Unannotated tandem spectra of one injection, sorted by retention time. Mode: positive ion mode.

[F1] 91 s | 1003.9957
943.986:1000 / 944.991:699 / 677.973:161 / 157.052:136 / 84.086:115 / 943.905:111 / 945.095:104 / 648.766:88 / 924.589:85 / 313.006:77

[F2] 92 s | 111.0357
88.024:1000 / 100.031:566 / 87.003:449 / 102.032:415 / 91.023:306

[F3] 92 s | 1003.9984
943.987:1000 / 945.024:294 / 890.154:169 / 751.642:159 / 994.312:150 / 772.255:141 / 946.010:129 / 944.220:121 / 650.768:103 / 84.910:98

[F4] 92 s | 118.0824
118.084:1000 / 102.971:177

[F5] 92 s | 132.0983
132.102:1000 / 118.030:373 / 113.066:312 / 86.097:260 / 113.965:167

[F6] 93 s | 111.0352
79.015:1000 / 88.024:710 / 102.018:542 / 91.026:458

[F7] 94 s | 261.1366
196.913:1000 / 132.098:868 / 173.052:805 / 228.985:770 / 149.011:637 / 203.029:620 / 150.962:584 / 242.947:549 / 215.059:478 / 157.189:301

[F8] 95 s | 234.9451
135.080:1000 / 233.071:576

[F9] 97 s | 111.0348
87.001:1000 / 100.030:992 / 88.022:952 / 99.016:952 / 96.008:929 / 102.033:428

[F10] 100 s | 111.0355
88.023:1000 / 97.029:597 / 100.032:142

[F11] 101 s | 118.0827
118.087:1000 / 118.048:154 / 118.123:50

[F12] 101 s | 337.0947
335.207:1000 / 207.090:830 / 215.912:740 / 316.916:670 / 237.113:660 / 291.891:590 / 300.883:490 / 275.259:470 / 335.097:470

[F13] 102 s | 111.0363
90.524:1000 / 98.509:518 / 99.528:441 / 88.020:298 / 97.025:236 / 100.031:233 / 89.505:185 / 98.236:38

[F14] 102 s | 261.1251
107.071:1000 / 194.884:756 / 243.152:672 / 236.924:663 / 224.940:580 / 223.906:571 / 243.230:479 / 211.016:470 / 259.195:269 / 110.965:151

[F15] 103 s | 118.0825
118.086:1000 / 116.966:232

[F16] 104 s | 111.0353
88.024:1000 / 97.028:364 / 100.033:299 / 79.016:290 / 87.003:272 / 99.011:257

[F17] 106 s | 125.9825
99.002:1000 / 84.960:324 / 78.998:275

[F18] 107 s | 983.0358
922.003:1000 / 943.981:616 / 923.003:309 / 790.008:273 / 264.976:236 / 565.957:169 / 566.935:169 / 904.144:156 / 677.966:149 / 229.935:144

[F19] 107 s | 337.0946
290.902:1000 / 243.073:823 / 328.900:766 / 335.232:766 / 269.931:711 / 220.081:701 / 305.789:635 / 308.903:598 / 238.148:514 / 198.117:458

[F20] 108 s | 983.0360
922.015:1000 / 923.003:329 / 943.993:326 / 438.961:215 / 832.895:209 / 565.950:186 / 789.990:143 / 946.005:143 / 157.085:134 / 444.770:120

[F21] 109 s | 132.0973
132.100:1000 / 113.975:43

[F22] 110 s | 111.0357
99.010:1000 / 88.023:679 / 104.882:214

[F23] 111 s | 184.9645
166.987:1000 / 133.981:740 / 130.965:497 / 112.992:438 / 143.998:438 / 162.008:432 / 163.111:414 / 142.965:391 / 148.058:213 / 140.075:136

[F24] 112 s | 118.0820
118.085:1000 / 95.078:49

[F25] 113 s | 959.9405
957.980:1000 / 703.022:834 / 880.657:563 / 825.992:438 / 784.826:417 / 788.873:403 / 767.027:382 / 685.943:326 / 657.953:313 / 658.753:250

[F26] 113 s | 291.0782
139.043:1000 / 272.918:323 / 203.915:281 / 146.059:257 / 228.092:241 / 233.085:230 / 187.083:209 / 123.045:201 / 169.045:198 / 213.185:172

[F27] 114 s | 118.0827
118.083:1000 / 106.498:169 / 106.512:163 / 92.462:28

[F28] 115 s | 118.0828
118.084:1000 / 100.023:129

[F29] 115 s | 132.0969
132.100:1000 / 86.093:368 / 90.051:228 / 113.964:188 / 109.024:107

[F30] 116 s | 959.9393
958.001:1000 / 562.575:584 / 691.193:565 / 928.039:516 / 461.936:509 / 901.892:497 / 357.125:472 / 641.282:454 / 858.411:447 / 465.927:410

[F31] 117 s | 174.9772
153.965:1000 / 157.980:710 / 158.953:618 / 156.967:450 / 171.981:435 / 156.013:351

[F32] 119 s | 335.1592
326.936:1000 / 316.914:683 / 282.166:642 / 263.006:577 / 272.882:537 / 332.918:447 / 311.965:220 / 287.118:146

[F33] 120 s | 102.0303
88.022:1000 / 84.958:599 / 97.028:308

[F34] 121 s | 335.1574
209.925:1000 / 277.097:691 / 223.048:642 / 233.892:618 / 311.052:569 / 211.138:553 / 220.056:488 / 319.268:479 / 333.211:439 / 160.986:390

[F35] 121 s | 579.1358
427.094:1000 / 287.054:862 / 139.038:842 / 409.088:661 / 127.039:651 / 275.056:634 / 163.041:624 / 289.067:607 / 189.057:597 / 283.061:517

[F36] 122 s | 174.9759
174.973:1000 / 156.966:232 / 154.051:228 / 157.995:112 / 159.013:104 / 105.075:54 / 147.030:23

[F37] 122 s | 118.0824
118.085:1000 / 118.035:87

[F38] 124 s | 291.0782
139.039:1000 / 165.055:414 / 123.042:284 / 273.076:207 / 140.040:138 / 124.044:80 / 139.079:68 / 169.047:58 / 274.076:55 / 123.068:54

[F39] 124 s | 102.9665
84.957:1000 / 98.017:369 / 88.016:68

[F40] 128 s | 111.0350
109.039:1000 / 100.035:940 / 91.027:906 / 88.026:863

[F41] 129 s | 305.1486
167.030:1000 / 163.075:920 / 211.052:890 / 285.104:790 / 138.061:750 / 214.900:710 / 242.915:670 / 137.058:640 / 239.004:400 / 275.133:260

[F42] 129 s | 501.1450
498.489:1000 / 493.461:854 / 359.870:785 / 366.892:677 / 463.088:669 / 388.821:638 / 448.745:616 / 367.868:608 / 398.833:608 / 320.389:592

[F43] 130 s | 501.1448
498.484:1000 / 448.863:614 / 137.062:566 / 314.845:552 / 418.853:552 / 169.047:531 / 446.812:510 / 460.919:510 / 481.413:504 / 454.262:497

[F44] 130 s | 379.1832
318.220:1000 / 363.928:694 / 339.145:581 / 90.066:489 / 300.065:473 / 197.016:468 / 224.942:441 / 272.884:387 / 294.184:366 / 305.169:317

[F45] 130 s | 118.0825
118.084:1000 / 100.021:121

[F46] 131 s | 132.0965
113.964:1000 / 86.099:291

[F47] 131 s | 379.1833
318.228:1000 / 199.135:697 / 200.047:445 / 350.905:423 / 331.237:347 / 287.885:339 / 359.879:325 / 181.051:307 / 251.040:197 / 313.198:179

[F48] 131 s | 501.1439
315.902:1000 / 485.125:796 / 202.110:713 / 275.894:669 / 365.088:650 / 411.883:637 / 351.156:611 / 157.085:573 / 402.840:573 / 399.974:554

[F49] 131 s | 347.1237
185.080:1000 / 154.064:137 / 186.082:119 / 231.166:88 / 153.057:65 / 221.034:60 / 173.011:50 / 199.109:48 / 330.887:47 / 187.084:46

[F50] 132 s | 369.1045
286.984:1000 / 339.393:575 / 358.884:553 / 359.392:548 / 362.907:452 / 291.218:447 / 226.072:394 / 318.154:383 / 205.088:378 / 101.057:357

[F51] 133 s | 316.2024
149.058:1000 / 194.058:800 / 209.080:667 / 235.093:581 / 203.072:562 / 200.893:524 / 221.076:524 / 268.074:514 / 210.084:500 / 206.061:490

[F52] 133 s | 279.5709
268.073:1000 / 277.073:543 / 223.051:362 / 185.077:354 / 168.039:343 / 201.010:200 / 206.881:200 / 110.971:187 / 220.080:173 / 237.931:172

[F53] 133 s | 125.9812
99.002:1000 / 86.059:639 / 108.986:574 / 89.962:561 / 107.964:406 / 112.981:116

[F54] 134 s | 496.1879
185.081:1000 / 227.088:448 / 317.126:400 / 347.139:361 / 471.974:321 / 153.055:313 / 194.057:264 / 304.889:261 / 209.094:254 / 352.334:246

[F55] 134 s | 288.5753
268.069:1000 / 186.089:299 / 154.061:293 / 241.038:291 / 154.093:263 / 228.153:247 / 268.110:236 / 185.075:227 / 158.997:225 / 259.057:225

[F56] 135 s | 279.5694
268.068:1000 / 259.063:662 / 185.077:615 / 277.075:551 / 219.015:205 / 237.029:179 / 187.046:173 / 186.079:158 / 232.046:144 / 265.210:136

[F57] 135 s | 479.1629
227.094:1000 / 281.101:591 / 197.080:525 / 185.087:436 / 194.056:361 / 178.056:326 / 209.074:324 / 209.097:322 / 299.108:302 / 309.041:265

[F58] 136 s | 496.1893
185.080:1000 / 227.090:240 / 317.123:191 / 281.098:115 / 317.158:105 / 197.081:96 / 313.058:92 / 362.787:90 / 347.133:89 / 86.059:84

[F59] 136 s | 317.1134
194.056:1000 / 209.082:973 / 227.089:750 / 281.100:746 / 263.088:479 / 197.079:423 / 203.074:298 / 289.111:296 / 168.073:287 / 235.103:271

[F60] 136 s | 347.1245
185.080:1000 / 154.060:126 / 153.057:95 / 248.078:76 / 328.214:70 / 198.000:61 / 186.087:60 / 170.057:52 / 170.979:49 / 188.112:49

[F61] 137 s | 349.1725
185.080:1000 / 229.102:83 / 253.104:83 / 311.141:82 / 239.119:79 / 230.933:74 / 209.956:66 / 188.908:63 / 125.060:62 / 332.042:62

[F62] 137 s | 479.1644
209.082:1000 / 281.101:857 / 185.079:505 / 227.090:458 / 221.082:443 / 299.109:399 / 317.117:341 / 188.070:322 / 179.075:319 / 170.057:300

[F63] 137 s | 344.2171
327.201:1000 / 133.082:142 / 328.210:90 / 177.112:83 / 321.085:69 / 233.094:67 / 315.380:65 / 187.118:61 / 245.101:60 / 268.067:57

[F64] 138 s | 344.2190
327.202:1000 / 133.087:163 / 328.204:110 / 231.816:78 / 214.122:77 / 177.113:76 / 297.074:71 / 184.107:64 / 235.856:58 / 303.025:55

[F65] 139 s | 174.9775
174.975:1000 / 158.005:543 / 156.964:442 / 158.078:377 / 149.060:319 / 97.010:298 / 148.026:267 / 129.051:258 / 129.109:245 / 128.104:203

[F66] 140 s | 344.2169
327.201:1000 / 321.862:662 / 307.067:633 / 328.038:462 / 288.858:452 / 158.992:381 / 334.367:371 / 89.057:367 / 314.897:348 / 267.121:333

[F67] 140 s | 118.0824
98.510:1000 / 106.499:782

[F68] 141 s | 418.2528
195.121:1000 / 133.089:574 / 401.236:545 / 125.017:438 / 355.220:438 / 399.006:397 / 358.206:394 / 398.843:389 / 356.206:365 / 376.835:344

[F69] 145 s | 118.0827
118.084:1000 / 101.031:155

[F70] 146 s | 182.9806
159.964:1000 / 116.050:503 / 137.061:231 / 131.970:65

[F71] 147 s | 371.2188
177.109:1000 / 133.086:618 / 221.136:424 / 283.169:391 / 215.058:381 / 331.037:359 / 261.879:296 / 89.058:273 / 351.221:260 / 137.058:240

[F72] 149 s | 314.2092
297.190:1000 / 103.075:395 / 298.193:252 / 149.073:235 / 104.076:193 / 103.129:167 / 209.138:127 / 181.048:125 / 253.166:122 / 271.009:122

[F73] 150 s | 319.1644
205.911:1000 / 300.095:661 / 313.882:644 / 258.881:559 / 235.889:526 / 123.055:509 / 201.111:339 / 209.068:220 / 282.918:186 / 239.753:161

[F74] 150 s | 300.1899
216.119:1000 / 300.189:412 / 149.060:371 / 171.000:316 / 271.052:294 / 220.078:287 / 285.128:276 / 252.911:232 / 159.061:206 / 202.110:99

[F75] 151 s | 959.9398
958.007:1000 / 888.140:778 / 574.989:748 / 780.683:689 / 713.338:645 / 442.986:615 / 505.499:563 / 754.981:563 / 808.055:533 / 483.947:497

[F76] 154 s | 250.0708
193.060:1000 / 237.033:777 / 184.055:646 / 107.048:572 / 133.048:544 / 115.037:469 / 182.998:462 / 219.018:371 / 201.006:369 / 85.028:335

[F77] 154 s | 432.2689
415.254:1000 / 416.258:241 / 133.086:181 / 177.108:138 / 89.057:70 / 131.068:59 / 327.197:58 / 90.062:54 / 353.223:48 / 333.862:47

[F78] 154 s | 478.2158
115.039:1000 / 133.050:458 / 295.096:425 / 184.057:409 / 265.079:365 / 191.107:308 / 250.082:302 / 387.713:302 / 435.661:285 / 377.165:266

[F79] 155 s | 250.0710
193.058:1000 / 107.050:967 / 237.030:920 / 241.075:748 / 212.932:735 / 178.033:642 / 185.042:609 / 192.116:556 / 171.050:510 / 230.933:490

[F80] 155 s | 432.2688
415.255:1000 / 133.084:181 / 416.256:162 / 177.112:96 / 417.249:87 / 89.060:65 / 227.168:53 / 385.079:46 / 327.203:45 / 350.864:42

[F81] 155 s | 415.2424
133.084:1000 / 177.113:825 / 216.134:466 / 202.105:318 / 342.851:291 / 289.882:286 / 149.993:283 / 89.051:276 / 229.073:266 / 284.954:258

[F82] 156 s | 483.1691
366.873:1000 / 322.932:791 / 370.837:716 / 106.046:608 / 337.012:608 / 315.111:554 / 226.947:547 / 481.225:514 / 398.869:500 / 464.864:500

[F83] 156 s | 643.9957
216.023:1000 / 454.924:956 / 223.040:883 / 313.085:765 / 235.059:743 / 311.053:721 / 548.818:691 / 601.124:633 / 622.047:618 / 390.031:581

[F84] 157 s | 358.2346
341.217:1000 / 342.221:156 / 147.096:85 / 103.073:78 / 177.110:59 / 335.312:54 / 133.086:49 / 148.105:45 / 253.161:45 / 299.906:44

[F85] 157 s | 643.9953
175.025:1000 / 641.063:928 / 560.128:832 / 456.795:792 / 526.007:776 / 606.617:752 / 371.387:672 / 552.161:656 / 544.847:536 / 327.958:528

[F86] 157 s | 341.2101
103.075:1000 / 147.104:601 / 221.139:479 / 89.059:357 / 133.088:262 / 305.958:229 / 148.105:219 / 167.074:204 / 278.919:199 / 253.143:185

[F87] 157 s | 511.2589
354.810:1000 / 424.851:946 / 284.858:846 / 305.088:846 / 483.404:816 / 415.857:769 / 474.144:769 / 490.831:769 / 468.092:754 / 498.504:693

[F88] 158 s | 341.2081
133.084:1000 / 147.101:604 / 243.217:492 / 177.113:479 / 281.157:373 / 224.896:347 / 339.173:344 / 207.140:334 / 221.932:322 / 298.082:322

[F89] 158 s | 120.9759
120.980:1000 / 102.969:568 / 84.957:483 / 97.028:459 / 88.021:196 / 79.016:184 / 104.062:167 / 108.992:101 / 106.969:89 / 103.114:39

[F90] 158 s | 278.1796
86.095:1000 / 249.062:617 / 211.097:397 / 233.894:390 / 230.916:380 / 117.088:288 / 197.077:288 / 230.943:285 / 238.071:281 / 149.021:275

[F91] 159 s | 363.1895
363.193:1000 / 199.074:300 / 332.228:229 / 325.212:223 / 356.923:223 / 339.226:210 / 202.103:204 / 251.997:185 / 253.967:163 / 286.706:147

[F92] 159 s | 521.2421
507.503:1000 / 519.178:530 / 507.994:482 / 363.911:458 / 501.935:418 / 256.971:391 / 253.002:387 / 431.387:383 / 439.886:366 / 432.837:323

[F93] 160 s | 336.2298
199.132:1000 / 217.147:744 / 297.214:363 / 279.155:359 / 261.171:326 / 317.952:319 / 193.051:311 / 303.914:300 / 303.184:297 / 173.109:267

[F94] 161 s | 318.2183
199.133:1000 / 228.089:153 / 214.031:105 / 297.064:98 / 86.096:95 / 298.895:88 / 282.963:81 / 229.044:79 / 173.064:75 / 156.083:73

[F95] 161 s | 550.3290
533.313:1000 / 526.990:423 / 359.096:411 / 447.781:391 / 401.912:387 / 534.305:372 / 474.082:340 / 310.194:336 / 481.272:336 / 99.046:320

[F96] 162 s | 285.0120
156.013:1000 / 263.084:149 / 95.085:100 / 191.965:99 / 184.074:96 / 127.074:92 / 195.174:89 / 108.040:86 / 265.030:74 / 268.945:72

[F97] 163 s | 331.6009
329.107:1000 / 320.103:462 / 187.076:297 / 167.070:271 / 287.126:260 / 249.119:255 / 321.107:254 / 271.058:222 / 172.040:217 / 235.081:212

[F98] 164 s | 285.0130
156.010:1000 / 108.044:140 / 157.013:67 / 264.143:52 / 135.123:33 / 94.063:33 / 265.996:32 / 130.058:26 / 263.002:24 / 265.143:23

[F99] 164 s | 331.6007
329.107:1000 / 312.930:338 / 299.109:323 / 202.076:315 / 201.052:312 / 281.999:300 / 311.177:291 / 230.930:288 / 309.107:285 / 195.019:282

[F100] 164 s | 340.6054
320.104:1000 / 329.107:961 / 314.106:606 / 278.112:303 / 330.106:290 / 185.118:285 / 296.096:282 / 249.102:264 / 206.053:256 / 177.088:251

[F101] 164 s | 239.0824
160.036:1000 / 200.942:741 / 171.023:680 / 220.107:551 / 109.091:503 / 182.075:497 / 163.082:483 / 219.103:456 / 198.147:428 / 220.896:224

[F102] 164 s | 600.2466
249.114:1000 / 267.122:430 / 268.125:194 / 250.117:119 / 251.115:107 / 339.146:104 / 172.090:99 / 432.924:91 / 477.138:90 / 387.114:84

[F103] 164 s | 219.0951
189.089:1000 / 174.062:284 / 143.080:230 / 123.077:219 / 184.027:214 / 201.140:214 / 217.104:198 / 91.052:189 / 175.951:185 / 159.079:171

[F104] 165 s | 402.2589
385.243:1000 / 103.075:178 / 386.249:157 / 177.112:84 / 147.099:66 / 133.087:58 / 341.217:55 / 283.180:43 / 221.136:40 / 239.149:36

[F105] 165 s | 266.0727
249.111:1000 / 194.056:983 / 207.067:758 / 238.112:758 / 187.111:600 / 133.097:583 / 266.070:450 / 173.072:250 / 214.910:108

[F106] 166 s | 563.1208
371.120:1000 / 426.451:927 / 101.021:903 / 263.029:903 / 154.087:878 / 348.989:854 / 256.187:797 / 365.083:781 / 519.531:764 / 193.135:756

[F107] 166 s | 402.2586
385.248:1000 / 103.075:396 / 386.249:303 / 177.114:280 / 346.760:167 / 289.970:147 / 248.076:138 / 133.086:130 / 335.883:126 / 307.918:117

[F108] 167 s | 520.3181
503.304:1000 / 504.310:304 / 177.113:227 / 133.087:191 / 89.058:142 / 498.500:81 / 505.311:76 / 507.522:74 / 451.500:71 / 424.483:61

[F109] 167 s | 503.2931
133.085:1000 / 89.060:660 / 177.112:434 / 309.197:300 / 178.111:264 / 459.282:211 / 416.272:190 / 283.179:186 / 175.095:182 / 459.341:173

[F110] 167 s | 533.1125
507.507:1000 / 398.856:867 / 192.042:844 / 406.480:653 / 399.360:595 / 392.003:567 / 531.160:509 / 442.678:491 / 524.978:491 / 337.101:485

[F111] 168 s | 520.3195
503.306:1000 / 507.504:385 / 133.087:323 / 498.495:270 / 504.307:268 / 89.057:247 / 516.504:199 / 394.294:185 / 262.970:175 / 221.134:166

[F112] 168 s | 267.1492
203.143:1000 / 173.007:806 / 173.063:782 / 159.078:726 / 167.020:621 / 185.122:597 / 227.073:597 / 221.047:516 / 211.081:331 / 265.139:234

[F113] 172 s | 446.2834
429.269:1000 / 430.272:314 / 103.074:153 / 147.101:130 / 133.083:114 / 177.114:69 / 89.058:60 / 147.130:44 / 431.270:42 / 221.138:40

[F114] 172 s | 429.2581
147.100:1000 / 133.084:944 / 103.075:874 / 177.110:345 / 104.078:244 / 297.189:156 / 385.248:147 / 191.126:137 / 263.145:135 / 427.234:127

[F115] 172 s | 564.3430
547.332:1000 / 133.086:259 / 548.336:172 / 177.113:157 / 265.162:65 / 503.307:59 / 539.094:59 / 470.164:57 / 480.788:54 / 221.142:53

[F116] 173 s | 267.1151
249.111:1000 / 250.111:134 / 151.041:69 / 187.077:67 / 205.088:58 / 204.081:56 / 223.050:55 / 189.096:43 / 182.939:38 / 160.077:36

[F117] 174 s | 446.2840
444.169:1000 / 429.267:816 / 103.037:351 / 340.045:299 / 133.084:293 / 177.110:293 / 274.979:285 / 386.358:282 / 310.911:262 / 430.273:247

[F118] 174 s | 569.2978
249.115:1000 / 567.122:376 / 336.193:343 / 316.039:337 / 550.140:337 / 313.124:325 / 400.067:316 / 341.192:304 / 123.044:301 / 400.783:298

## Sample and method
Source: Homo sapiens
Mass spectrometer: maXis
Preparation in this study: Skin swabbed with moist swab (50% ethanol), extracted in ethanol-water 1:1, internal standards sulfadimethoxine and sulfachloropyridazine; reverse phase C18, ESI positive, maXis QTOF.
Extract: ethanol-water 1:1
Clinical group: healthy
Method: C18 reverse phase, ESI positive, maXis
Material: facial skin swab
Title: Shiseido skin samples
MassIVE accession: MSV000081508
